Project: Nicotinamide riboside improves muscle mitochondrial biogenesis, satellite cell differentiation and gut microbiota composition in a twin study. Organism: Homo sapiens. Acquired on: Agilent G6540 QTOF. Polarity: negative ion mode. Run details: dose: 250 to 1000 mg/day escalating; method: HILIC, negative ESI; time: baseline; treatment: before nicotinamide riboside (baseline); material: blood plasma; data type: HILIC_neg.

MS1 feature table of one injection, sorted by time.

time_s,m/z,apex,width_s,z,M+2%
159,466.993,1.3e3,30,-,-
160,374.988,1.6e3,9,-,-
160,306.997,1.3e3,15,-,-
160,664.999,1.1e3,20,-,-
161,420.997,1.4e3,46,-,-
161,651.000,1.2e3,24,-,-
161,306.992,1.1e3,9,-,-
161,570.997,1.6e3,31,-,-
161,354.991,1.3e3,9,-,-
161,352.991,1.2e3,3,-,-
161,340.992,1.1e3,5,-,-
161,726.997,1.1e3,18,-,-
161,236.980,1.1e3,5,-,-
161,799.002,1.0e3,19,-,-
162,296.997,1.5e3,46,-,-
162,602.991,1.2e3,15,-,-
162,286.986,1.0e3,4,-,-
162,428.994,1.5e3,21,-,-
162,607.005,1.0e3,6,-,-
163,484.990,1.3e3,4,-,-
163,703.001,1.3e3,28,-,-
163,542.990,1.1e3,9,-,-
163,92.007,1.1e3,41,-,-
163,366.995,1.1e3,11,-,-
163,316.993,1.0e3,6,-,-
163,831.002,1.0e3,29,-,-
164,579.002,1.5e3,26,-,-
164,610.998,1.3e3,43,-,-
164,744.993,1.1e3,5,-,-
164,294.985,1.7e3,4,-,-
164,390.998,1.5e3,21,-,-
164,344.987,1.5e3,37,-,-
164,508.991,1.4e3,14,-,-
164,340.998,1.1e3,12,-,-
165,520.991,1.3e3,7,-,-
165,321.002,1.3e3,7,-,-
165,526.995,1.2e3,37,-,-
165,560.994,1.2e3,6,-,-
165,330.993,1.1e3,9,-,-
165,734.999,1.1e3,37,-,-
165,738.999,1.0e3,21,-,-
166,684.999,1.5e3,31,-,-
166,596.999,1.4e3,45,-,-
166,717.000,1.3e3,24,-,-
166,643.004,1.3e3,9,-,-
166,598.996,1.2e3,27,-,-
166,510.993,1.1e3,6,-,-
166,752.999,1.0e3,26,-,-
166,364.991,1.0e3,6,-,-
166,620.998,1.3e3,37,-,-
166,694.998,1.2e3,19,-,-
166,334.987,1.1e3,8,-,-
167,338.990,1.4e3,7,-,-
167,563.001,1.4e3,12,-,-
167,536.999,1.3e3,28,-,-
167,640.998,1.2e3,25,-,-
167,803.000,1.0e3,29,-,-
167,877.008,1.0e3,47,-,-
167,542.998,1.3e3,6,-,-
167,432.995,1.3e3,26,-,-
167,730.999,1.2e3,26,-,-
167,302.993,1.2e3,5,-,-
167,715.003,1.2e3,76,-,-
167,725.000,1.1e3,54,-,-
167,709.001,1.1e3,38,-,-
168,338.995,1.4e3,20,-,-
168,248.964,1.3e3,15,-,-
168,612.999,1.2e3,20,-,-
168,310.996,1.0e3,9,-,-
169,458.991,1.6e3,96,-,-
169,446.994,1.5e3,70,-,-
169,402.995,1.2e3,17,-,-
169,334.992,1.1e3,3,-,-
169,502.995,1.4e3,46,-,-
169,312.991,1.4e3,33,-,-
169,406.993,1.3e3,20,-,-
169,663.002,1.1e3,8,-,-
169,352.986,1.1e3,9,-,-
169,304.993,1.0e3,29,-,-
169,762.999,1.0e3,17,-,-
170,392.989,1.6e3,28,-,-
170,354.990,1.2e3,9,-,-
170,608.999,1.1e3,10,-,-
170,464.993,1.4e3,12,-,-
170,558.989,1.3e3,4,-,-
170,747.001,1.2e3,68,-,-
171,228.991,1.3e3,42,-,-
171,683.000,1.3e3,22,-,-
171,516.993,1.3e3,4,-,-
171,590.997,1.2e3,32,-,-
171,666.997,1.1e3,26,-,-
171,594.993,1.1e3,12,-,-
171,640.991,1.1e3,7,-,-
171,510.993,1.1e3,5,-,-
171,254.991,1.1e3,4,-,-
171,696.996,1.0e3,3,-,-
172,248.961,1.6e3,22,-,-
172,426.991,1.5e3,23,-,-
172,390.993,1.4e3,7,-,-
172,344.990,1.4e3,8,-,-
172,626.994,1.4e3,5,-,-
172,530.995,1.3e3,19,-,-
172,286.989,1.0e3,12,-,-
172,468.990,1.3e3,7,-,-
172,618.998,1.2e3,29,-,-
173,408.992,1.6e3,38,-,-
173,494.994,1.3e3,25,-,-
173,574.996,1.3e3,35,-,-
173,412.999,1.3e3,2,-,-
173,388.992,1.2e3,6,-,-
173,498.999,1.2e3,15,-,-
173,622.997,1.2e3,28,-,-
173,689.000,1.1e3,6,-,-
173,789.006,1.0e3,17,-,-
173,546.996,1.5e3,24,-,-
173,278.988,1.2e3,6,-,-
173,272.995,1.1e3,11,-,-
173,606.997,1.1e3,21,-,-
173,643.002,1.0e3,6,-,-
174,400.991,1.6e3,18,-,-
174,368.988,1.6e3,34,-,-
174,462.992,1.3e3,7,-,-
174,693.002,1.1e3,34,-,-
175,256.988,1.6e3,21,-,-
175,661.005,1.2e3,17,-,-
175,587.003,1.2e3,4,-,-
175,384.996,1.1e3,6,-,-
175,635.002,1.1e3,6,-,-
175,638.992,1.0e3,10,-,-
175,396.995,1.5e3,18,-,-
175,484.996,1.5e3,25,-,-
175,573.001,1.4e3,7,-,-
175,342.988,1.4e3,5,-,-
175,370.995,1.3e3,20,-,-
175,262.993,1.3e3,37,-,-
175,505.000,1.3e3,19,-,-
175,536.993,1.2e3,12,-,-
175,787.004,1.1e3,20,-,-
175,837.010,1.1e3,8,-,-
176,244.991,1.6e3,6,-,-
176,514.996,1.3e3,15,-,-
176,516.996,1.3e3,24,-,-
176,809.001,1.2e3,33,1,-
176,410.996,1.1e3,4,-,-
177,733.002,1.1e3,34,-,-
177,759.004,1.1e3,34,-,-
177,779.000,1.1e3,26,-,-
177,258.995,1.0e3,9,-,-
177,646.999,1.4e3,37,-,-
177,388.997,1.4e3,6,-,-
177,306.992,1.4e3,4,-,-
177,669.001,1.3e3,50,-,-
177,366.992,1.2e3,17,-,-
177,442.994,1.2e3,21,-,-
177,561.000,1.1e3,15,-,-
177,612.998,1.1e3,21,-,-
177,773.000,1.0e3,12,-,-
177,568.989,1.0e3,4,-,-
178,344.987,1.4e3,21,-,-
178,320.995,1.4e3,21,-,-
178,378.996,1.3e3,19,-,-
178,480.995,1.2e3,9,-,-
178,648.999,1.2e3,26,-,-
178,384.988,1.2e3,7,-,-
178,524.993,1.2e3,20,-,-
178,777.001,1.2e3,17,-,-
178,658.997,1.1e3,35,-,-
178,520.989,1.2e3,3,-,-
179,294.987,1.6e3,9,-,-
179,510.996,1.4e3,15,-,-
179,470.995,1.4e3,16,-,-
179,532.994,1.4e3,14,-,-
179,280.986,1.3e3,5,-,-
179,354.994,1.3e3,10,-,-
179,360.991,1.2e3,36,-,-
179,592.999,1.2e3,15,-,-
179,346.990,1.1e3,2,-,-
180,226.993,1.5e3,24,-,-
180,614.995,1.3e3,21,-,-
180,566.993,1.3e3,10,-,-
180,242.989,1.2e3,4,-,-
180,707.001,1.2e3,21,-,-
180,394.991,1.1e3,12,-,-
180,402.991,1.1e3,13,-,-
180,811.002,1.1e3,18,-,-
180,462.990,1.1e3,6,-,-
180,380.995,1.0e3,9,-,-
180,502.994,1.6e3,12,-,-
180,444.990,1.4e3,21,-,-
180,681.000,1.4e3,26,-,-
180,286.991,1.3e3,6,-,-
180,398.995,1.3e3,11,-,-
180,968.996,1.1e3,15,-,-
180,627.006,1.0e3,4,-,-
181,406.996,1.4e3,4,-,-
181,338.990,1.4e3,10,-,-
181,373.001,1.3e3,8,-,-
181,548.996,1.3e3,34,-,-
181,637.005,1.3e3,6,-,-
181,635.001,1.1e3,7,-,-
